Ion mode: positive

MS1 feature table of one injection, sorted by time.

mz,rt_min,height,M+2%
163.996,15.57,1.6e1,-
182.970,15.58,7.0e1,-
648.591,15.58,4.7e1,-
565.506,15.58,4.3e1,-
498.474,15.58,3.3e1,-
158.966,15.58,3.0e1,-
615.214,15.58,2.8e1,-
666.607,15.58,2.6e1,-
634.584,15.58,4.8e1,-
508.457,15.58,4.6e1,-
551.488,15.58,3.6e1,-
546.459,15.58,3.5e1,-
583.560,15.58,2.2e1,-
504.417,15.58,1.6e1,-
618.546,15.59,6.0e1,-
637.589,15.59,3.0e1,-
656.574,15.59,2.8e1,-
181.117,15.59,2.2e1,-
587.492,15.59,1.6e1,-
383.246,15.60,5.0e1,-
650.601,15.60,4.9e1,-
100.017,15.60,4.9e1,-
615.363,15.60,4.3e1,-
241.876,15.60,2.3e1,-
602.379,15.60,2.3e1,-
513.487,15.60,2.0e1,-
653.641,15.60,1.6e1,-
540.514,15.61,6.1e1,-
510.468,15.61,6.0e1,-
186.979,15.61,5.9e1,-
630.558,15.61,4.1e1,-
406.305,15.61,3.0e1,-
470.440,15.61,2.2e1,-
670.586,15.61,1.9e1,-
472.450,15.61,1.7e1,-
538.491,15.62,7.4e1,-
632.561,15.62,5.1e1,-
591.498,15.62,5.0e1,-
165.988,15.62,3.0e1,-
550.500,15.63,7.8e1,-
